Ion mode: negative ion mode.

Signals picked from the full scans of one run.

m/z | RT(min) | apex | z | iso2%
635.594 | 9.57 | 2.0e0 | - | -
129.874 | 9.58 | 5.1e0 | - | -
168.835 | 9.59 | 2.7e1 | - | -
162.983 | 9.59 | 1.0e1 | - | -
314.718 | 9.59 | 7.1e0 | - | -
295.718 | 9.59 | 2.0e0 | - | -
778.449 | 9.60 | 3.0e0 | - | -
243.790 | 9.60 | 2.0e0 | - | -
636.627 | 9.60 | 2.0e0 | - | -
168.989 | 9.61 | 8.1e0 | - | -
128.880 | 9.61 | 3.0e0 | - | -
172.830 | 9.61 | 4.5e1 | - | -
159.866 | 9.61 | 1.6e1 | - | -
145.928 | 9.61 | 1.1e1 | - | -
262.852 | 9.61 | 7.1e0 | - | -
126.876 | 9.61 | 4.1e0 | - | -
254.853 | 9.61 | 2.0e0 | - | -
101.933 | 9.62 | 5.4e0 | - | -
161.912 | 9.62 | 5.1e0 | - | -
101.918 | 9.62 | 2.0e0 | - | -
795.509 | 9.62 | 2.0e0 | - | -
368.969 | 9.63 | 2.1e1 | - | -
218.867 | 9.63 | 8.1e0 | - | -
162.981 | 9.64 | 1.2e1 | - | -
146.937 | 9.64 | 1.0e1 | - | -
314.739 | 9.64 | 9.1e0 | - | -
178.865 | 9.64 | 8.1e0 | - | -
123.903 | 9.64 | 8.1e0 | - | -
120.900 | 9.64 | 5.1e0 | - | -
151.883 | 9.64 | 5.1e0 | - | -
140.866 | 9.64 | 4.1e0 | - | -
517.101 | 9.64 | 2.0e0 | - | -
117.928 | 9.65 | 2.4e1 | - | -
122.891 | 9.65 | 8.1e0 | - | -
157.859 | 9.65 | 5.9e0 | - | -
978.473 | 9.65 | 2.0e0 | - | -
174.832 | 9.66 | 1.8e1 | - | -
201.845 | 9.66 | 4.0e0 | - | -
207.834 | 9.67 | 9.0e0 | - | -
1675.044 | 9.67 | 2.0e0 | - | -
265.162 | 9.68 | 1.0e1 | - | -
596.584 | 9.68 | 2.0e0 | - | -
195.807 | 9.69 | 4.4e1 | - | -
118.930 | 9.69 | 1.2e1 | - | -
163.837 | 9.69 | 6.1e0 | - | -
318.725 | 9.69 | 5.1e0 | - | -
128.929 | 9.69 | 4.1e0 | - | -
162.838 | 9.70 | 4.5e1 | - | -
102.945 | 9.70 | 1.8e1 | - | -
165.853 | 9.70 | 7.8e0 | - | -
241.790 | 9.70 | 4.1e0 | - | -
118.903 | 9.71 | 3.0e0 | - | -
129.935 | 9.71 | 2.4e0 | - | -
137.006 | 9.72 | 3.4e1 | - | -
117.922 | 9.72 | 2.0e1 | - | -
124.887 | 9.72 | 3.0e0 | - | -
207.838 | 9.72 | 9.0e0 | - | -
155.864 | 9.72 | 6.1e0 | - | -
205.827 | 9.72 | 4.1e0 | - | -
157.862 | 9.73 | 5.5e0 | - | -
146.933 | 9.74 | 1.0e1 | - | -
114.937 | 9.74 | 8.1e0 | - | -
101.937 | 9.74 | 6.1e0 | - | -
485.282 | 9.74 | 5.1e0 | - | -
115.920 | 9.75 | 3.9e1 | - | -
176.851 | 9.75 | 5.1e0 | - | -
100.932 | 9.76 | 2.3e1 | - | -
208.821 | 9.76 | 5.1e0 | - | -
112.987 | 9.77 | 6.1e0 | - | -
218.870 | 9.78 | 4.1e0 | - | -
187.974 | 9.78 | 3.0e0 | - | -
162.983 | 9.78 | 1.1e1 | - | -
219.852 | 9.78 | 7.1e0 | - | -
210.946 | 9.78 | 3.0e0 | - | -
752.471 | 9.78 | 2.0e0 | - | -
170.833 | 9.79 | 4.9e1 | - | -
179.830 | 9.79 | 5.1e0 | - | -
343.710 | 9.79 | 3.0e0 | - | -
204.841 | 9.79 | 3.0e0 | - | -
186.921 | 9.80 | 3.0e0 | - | -
132.925 | 9.80 | 2.0e0 | - | -
368.973 | 9.81 | 2.3e1 | - | -
262.857 | 9.81 | 4.1e0 | - | -
1019.308 | 9.81 | 2.0e0 | - | -
314.729 | 9.82 | 8.1e0 | - | -
186.843 | 9.82 | 7.1e0 | - | -
193.818 | 9.82 | 5.1e0 | - | -
199.805 | 9.83 | 3.2e1 | - | -
136.864 | 9.83 | 1.3e1 | - | -
138.869 | 9.83 | 9.5e0 | - | -
134.989 | 9.83 | 8.3e0 | - | -
134.870 | 9.84 | 1.0e1 | - | -
103.922 | 9.84 | 1.0e1 | - | -
151.871 | 9.84 | 8.2e0 | - | -
201.855 | 9.84 | 5.1e0 | - | -
102.915 | 9.84 | 2.0e0 | - | -
141.866 | 9.85 | 2.1e1 | - | -
485.289 | 9.86 | 1.0e1 | - | -
100.928 | 9.87 | 1.8e1 | - | -
108.897 | 9.87 | 4.1e0 | - | -
521.259 | 9.87 | 4.1e0 | - | -
114.932 | 9.88 | 1.2e1 | - | -
157.865 | 9.88 | 8.1e0 | - | -
153.870 | 9.88 | 8.1e0 | - | -
174.873 | 9.88 | 7.1e0 | - | -
182.859 | 9.88 | 6.1e0 | - | -
128.932 | 9.88 | 5.1e0 | - | -
124.885 | 9.88 | 3.0e0 | - | -
151.876 | 9.89 | 7.1e0 | - | -
128.873 | 9.89 | 3.0e0 | - | -
110.940 | 9.89 | 3.0e0 | - | -
117.927 | 9.89 | 1.8e1 | - | -
101.938 | 9.89 | 4.1e0 | - | -
158.847 | 9.89 | 4.1e0 | - | -
125.872 | 9.90 | 4.9e1 | - | -
162.840 | 9.90 | 4.9e1 | - | -
102.947 | 9.90 | 2.4e1 | - | -
183.012 | 9.90 | 1.2e1 | - | -
174.830 | 9.91 | 2.3e1 | - | -
143.868 | 9.91 | 1.5e1 | - | -
170.831 | 9.92 | 4.2e1 | - | -
449.708 | 9.92 | 2.0e0 | - | -
172.831 | 9.93 | 3.7e1 | - | -
173.873 | 9.93 | 9.1e0 | - | -
694.539 | 9.93 | 2.0e0 | - | -
117.929 | 9.94 | 1.7e1 | - | -
134.986 | 9.94 | 1.2e1 | - | -
138.866 | 9.94 | 1.2e1 | - | -
120.905 | 9.94 | 4.1e0 | - | -
103.920 | 9.95 | 1.5e1 | - | -
239.904 | 9.95 | 3.0e0 | - | -
141.864 | 9.96 | 1.4e1 | - | -
162.987 | 9.96 | 6.1e0 | - | -
186.850 | 9.97 | 4.1e0 | - | -
153.871 | 9.98 | 9.1e0 | - | -
199.862 | 9.98 | 7.7e0 | - | -
205.835 | 9.99 | 6.1e0 | - | -
206.967 | 10.00 | 9.1e0 | - | -
174.832 | 10.01 | 2.2e1 | - | -
145.931 | 10.01 | 1.0e1 | - | -
301.847 | 10.01 | 2.0e0 | - | -
186.850 | 10.02 | 4.1e0 | - | -
155.864 | 10.03 | 2.0e0 | - | -
161.862 | 10.04 | 2.2e1 | - | -
101.935 | 10.04 | 1.1e1 | - | -
966.311 | 10.04 | 2.0e0 | - | -
183.014 | 10.05 | 1.4e1 | - | -
340.208 | 10.05 | 4.1e0 | - | -
485.266 | 10.05 | 1.6e1 | - | -
163.860 | 10.05 | 1.1e1 | - | -
125.873 | 10.06 | 4.5e1 | - | -
174.829 | 10.06 | 2.5e1 | - | -
103.917 | 10.06 | 7.1e0 | - | -
146.932 | 10.07 | 1.2e1 | - | -
199.806 | 10.08 | 4.0e1 | - | -
127.873 | 10.09 | 2.8e1 | - | -
129.868 | 10.09 | 7.1e0 | - | -
209.830 | 10.09 | 5.1e0 | - | -
161.865 | 10.10 | 1.8e1 | - | -
101.940 | 10.10 | 6.8e0 | - | -
174.877 | 10.10 | 5.6e0 | - | -
155.865 | 10.11 | 4.1e0 | - | -
101.933 | 10.12 | 6.1e0 | - | -
160.904 | 10.12 | 4.1e0 | - | -
186.856 | 10.12 | 3.0e0 | - | -
134.890 | 10.13 | 2.2e1 | - | -
134.989 | 10.13 | 1.3e1 | - | -
180.857 | 10.13 | 1.1e1 | - | -
153.867 | 10.13 | 6.1e0 | - | -
178.975 | 10.14 | 9.7e0 | - | -
163.857 | 10.16 | 1.6e1 | - | -
485.283 | 10.16 | 1.1e1 | - | -
485.273 | 10.16 | 1.6e1 | - | -
339.197 | 10.16 | 9.0e0 | - | -
176.826 | 10.17 | 1.1e1 | - | -
205.834 | 10.17 | 5.1e0 | - | -
168.833 | 10.18 | 3.2e1 | - | -
141.868 | 10.18 | 1.6e1 | - | -
161.843 | 10.18 | 9.1e0 | - | -
151.872 | 10.18 | 6.1e0 | - | -
198.809 | 10.18 | 3.0e0 | - | -
145.931 | 10.20 | 1.3e1 | - | -
159.861 | 10.20 | 1.2e1 | - | -
104.924 | 10.21 | 3.7e0 | - | -
167.870 | 10.21 | 3.0e0 | - | -
127.865 | 10.21 | 2.2e1 | - | -
141.871 | 10.21 | 1.6e1 | - | -
312.742 | 10.21 | 5.1e0 | - | -
100.931 | 10.22 | 1.7e1 | - | -
102.951 | 10.22 | 1.6e1 | - | -
405.268 | 10.23 | 8.1e0 | - | -
172.832 | 10.24 | 4.3e1 | - | -
163.848 | 10.25 | 1.2e1 | - | -
178.860 | 10.25 | 5.6e0 | - | -
295.731 | 10.25 | 5.1e0 | - | -
123.903 | 10.26 | 6.1e0 | - | -
117.928 | 10.27 | 2.1e1 | - | -
162.978 | 10.27 | 1.0e1 | - | -
145.925 | 10.27 | 1.0e1 | - | -
173.872 | 10.27 | 8.6e0 | - | -
146.937 | 10.27 | 1.3e1 | - | -
178.975 | 10.27 | 6.9e0 | - | -
159.867 | 10.28 | 1.2e1 | - | -
721.359 | 10.28 | 8.1e0 | - | -
170.831 | 10.29 | 4.9e1 | - | -
100.934 | 10.29 | 1.4e1 | - | -
314.731 | 10.29 | 4.8e0 | - | -
143.859 | 10.30 | 8.1e0 | - | -
135.897 | 10.31 | 8.7e0 | - | -
219.855 | 10.31 | 4.1e0 | - | -
141.867 | 10.32 | 1.7e1 | - | -
249.150 | 10.32 | 1.0e1 | - | -
125.925 | 10.33 | 5.1e0 | - | -
134.893 | 10.35 | 1.8e1 | - | -
179.838 | 10.35 | 9.9e0 | - | -
162.840 | 10.36 | 4.9e1 | - | -
218.993 | 10.36 | 4.1e0 | - | -
100.930 | 10.37 | 1.8e1 | - | -
165.841 | 10.37 | 5.1e0 | - | -
199.801 | 10.38 | 3.6e1 | - | -
117.925 | 10.38 | 1.7e1 | - | -
143.862 | 10.38 | 1.2e1 | - | -
146.941 | 10.38 | 6.1e0 | - | -
129.867 | 10.38 | 6.1e0 | - | -
295.746 | 10.38 | 6.1e0 | - | -
316.725 | 10.39 | 1.3e1 | - | -
153.875 | 10.40 | 9.1e0 | - | -
151.874 | 10.40 | 8.1e0 | - | -
103.918 | 10.41 | 1.0e1 | - | -
138.869 | 10.41 | 8.1e0 | - | -
102.947 | 10.42 | 2.0e1 | - | -
176.833 | 10.43 | 7.1e0 | - | -
127.869 | 10.44 | 3.0e1 | - | -
134.889 | 10.44 | 2.1e1 | - | -
118.985 | 10.44 | 9.1e0 | - | -
157.866 | 10.45 | 8.1e0 | - | -
243.791 | 10.45 | 7.1e0 | - | -
101.943 | 10.45 | 5.1e0 | - | -
163.845 | 10.46 | 9.1e0 | - | -
129.872 | 10.46 | 8.1e0 | - | -
134.983 | 10.47 | 9.1e0 | - | -
206.973 | 10.47 | 8.1e0 | - | -
178.977 | 10.48 | 1.1e1 | - | -
162.836 | 10.49 | 5.1e1 | - | -
405.256 | 10.49 | 9.1e0 | - | -
135.903 | 10.49 | 7.1e0 | - | -
721.341 | 10.49 | 6.1e0 | - | -
485.284 | 10.49 | 1.0e1 | - | -
265.145 | 10.49 | 6.1e0 | - | -
174.828 | 10.50 | 2.2e1 | - | -
206.976 | 10.51 | 1.1e1 | - | -
199.803 | 10.52 | 4.0e1 | - | -
117.928 | 10.52 | 2.3e1 | - | -
195.809 | 10.53 | 5.0e1 | - | -
183.014 | 10.54 | 1.4e1 | - | -
159.864 | 10.54 | 1.3e1 | - | -
180.852 | 10.54 | 7.4e0 | - | -
316.723 | 10.55 | 8.9e0 | - | -
164.835 | 10.58 | 1.6e1 | - | -
249.149 | 10.58 | 1.4e1 | - | -
405.267 | 10.58 | 9.5e0 | - | -
118.991 | 10.58 | 7.1e0 | - | -
112.988 | 10.58 | 6.1e0 | - | -
118.898 | 10.59 | 6.1e0 | - | -
159.871 | 10.60 | 1.6e1 | - | -
143.865 | 10.61 | 1.1e1 | - | -
118.925 | 10.61 | 9.1e0 | - | -
207.832 | 10.61 | 7.1e0 | - | -
127.866 | 10.62 | 2.2e1 | - | -
134.892 | 10.62 | 2.1e1 | - | -
316.728 | 10.62 | 7.1e0 | - | -
206.977 | 10.63 | 6.9e0 | - | -
103.921 | 10.64 | 1.6e1 | - | -
418.969 | 10.64 | 1.5e1 | - | -
145.928 | 10.64 | 8.1e0 | - | -
265.146 | 10.64 | 6.8e0 | - | -
122.901 | 10.64 | 5.1e0 | - | -
160.838 | 10.65 | 4.5e1 | - | -
141.866 | 10.65 | 1.7e1 | - | -
174.829 | 10.65 | 2.2e1 | - | -
136.874 | 10.66 | 1.3e1 | - | -
170.834 | 10.67 | 5.2e1 | - | -
199.801 | 10.67 | 3.5e1 | - | -
134.985 | 10.67 | 9.1e0 | - | -
199.853 | 10.67 | 7.1e0 | - | -
117.925 | 10.68 | 1.7e1 | - | -
176.831 | 10.69 | 1.5e1 | - | -
178.983 | 10.69 | 1.1e1 | - | -
135.899 | 10.69 | 5.1e0 | - | -
145.930 | 10.71 | 8.1e0 | - | -
146.938 | 10.71 | 1.3e1 | - | -
157.860 | 10.71 | 7.1e0 | - | -
118.990 | 10.71 | 7.1e0 | - | -
265.155 | 10.72 | 1.4e1 | - | -
118.896 | 10.72 | 3.0e0 | - | -
102.949 | 10.73 | 1.8e1 | - | -
405.273 | 10.73 | 1.1e1 | - | -
190.928 | 10.76 | 4.1e0 | - | -
117.926 | 10.77 | 2.6e1 | - | -
113.927 | 10.77 | 4.1e0 | - | -
173.881 | 10.79 | 9.1e0 | - | -
114.937 | 10.80 | 1.0e1 | - | -
127.870 | 10.81 | 2.6e1 | - | -
143.871 | 10.81 | 1.1e1 | - | -
134.888 | 10.82 | 2.2e1 | - | -
135.900 | 10.82 | 1.0e1 | - | -
181.837 | 10.83 | 8.1e0 | - | -
208.816 | 10.83 | 4.1e0 | - | -
137.007 | 10.84 | 4.3e1 | - | -
183.012 | 10.84 | 1.3e1 | - | -
151.878 | 10.84 | 1.0e1 | - | -
174.828 | 10.85 | 2.5e1 | - | -
102.946 | 10.85 | 2.5e1 | - | -
201.805 | 10.85 | 9.6e0 | - | -
117.926 | 10.86 | 1.8e1 | - | -
177.836 | 10.86 | 7.1e0 | - | -
103.919 | 10.87 | 7.4e0 | - | -
485.277 | 10.88 | 1.3e1 | - | -
153.868 | 10.88 | 7.1e0 | - | -
324.756 | 10.88 | 4.1e0 | - | -
180.864 | 10.89 | 1.1e1 | - | -
206.969 | 10.90 | 1.1e1 | - | -
418.971 | 10.90 | 1.0e1 | - | -
165.853 | 10.90 | 7.8e0 | - | -
468.087 | 10.90 | 3.0e0 | - | -
1535.020 | 10.93 | 2.0e0 | - | -
141.865 | 10.93 | 1.4e1 | - | -
138.871 | 10.94 | 1.0e1 | - | -
312.735 | 10.94 | 9.1e0 | - | -
125.927 | 10.94 | 6.1e0 | - | -
339.198 | 10.94 | 4.1e0 | - | -
120.905 | 10.94 | 3.0e0 | - | -
174.825 | 10.95 | 2.0e1 | - | -
163.852 | 10.95 | 1.1e1 | - | -
119.904 | 10.96 | 3.0e0 | - | -
218.845 | 10.96 | 3.0e0 | - | -
117.922 | 10.97 | 1.4e1 | - | -
206.967 | 10.98 | 9.1e0 | - | -
178.980 | 10.98 | 9.1e0 | - | -
113.919 | 10.98 | 4.1e0 | - | -
177.846 | 10.98 | 7.1e0 | - | -
118.897 | 10.98 | 4.1e0 | - | -
136.891 | 11.00 | 1.4e1 | - | -
163.861 | 11.01 | 1.1e1 | - | -
200.856 | 11.01 | 5.1e0 | - | -
176.831 | 11.02 | 1.3e1 | - | -
134.988 | 11.02 | 7.1e0 | - | -
134.899 | 11.03 | 1.9e1 | - | -
145.932 | 11.03 | 6.7e0 | - | -
146.935 | 11.04 | 7.1e0 | - | -
143.859 | 11.04 | 6.8e0 | - | -
168.835 | 11.04 | 3.8e1 | - | -
107.914 | 11.04 | 2.0e0 | - | -
125.872 | 11.05 | 3.9e1 | - | -
118.924 | 11.05 | 9.1e0 | - | -
153.872 | 11.05 | 8.1e0 | - | -
183.013 | 11.06 | 2.0e1 | - | -
177.850 | 11.06 | 9.4e0 | - | -
103.919 | 11.07 | 9.2e0 | - | -
164.836 | 11.08 | 1.8e1 | - | -
100.928 | 11.08 | 1.6e1 | - | -
117.927 | 11.09 | 2.2e1 | - | -
179.841 | 11.10 | 1.0e1 | - | -
102.950 | 11.11 | 1.5e1 | - | -
162.983 | 11.11 | 1.1e1 | - | -
157.867 | 11.11 | 6.1e0 | - | -
193.824 | 11.11 | 4.7e0 | - | -
174.825 | 11.13 | 2.8e1 | - | -
265.148 | 11.13 | 2.0e1 | - | -
141.870 | 11.14 | 1.4e1 | - | -
138.869 | 11.14 | 8.8e0 | - | -
205.834 | 11.15 | 5.1e0 | - | -
208.829 | 11.16 | 9.1e0 | - | -
206.827 | 11.16 | 9.1e0 | - | -
182.855 | 11.16 | 8.1e0 | - | -
485.286 | 11.17 | 1.4e1 | - | -
172.832 | 11.19 | 4.8e1 | - | -
189.862 | 11.19 | 4.1e0 | - | -
199.804 | 11.20 | 4.4e1 | - | -
102.949 | 11.20 | 1.4e1 | - | -
114.934 | 11.20 | 1.0e1 | - | -
129.861 | 11.20 | 6.1e0 | - | -
153.867 | 11.21 | 9.1e0 | - | -
177.849 | 11.21 | 8.1e0 | - | -
118.920 | 11.21 | 5.1e0 | - | -
125.875 | 11.23 | 3.0e1 | - | -
206.974 | 11.23 | 1.1e1 | - | -
164.837 | 11.24 | 2.4e1 | - | -
127.868 | 11.25 | 2.4e1 | - | -
134.892 | 11.25 | 2.4e1 | - | -
159.873 | 11.25 | 1.0e1 | - | -
136.885 | 11.25 | 2.1e1 | - | -
199.861 | 11.25 | 5.5e0 | - | -
157.861 | 11.26 | 5.1e0 | - | -
199.809 | 11.27 | 3.4e1 | - | -
405.276 | 11.27 | 1.1e1 | - | -
146.936 | 11.27 | 7.1e0 | - | -
100.933 | 11.28 | 2.2e1 | - | -
112.982 | 11.29 | 9.1e0 | - | -
179.841 | 11.30 | 9.1e0 | - | -
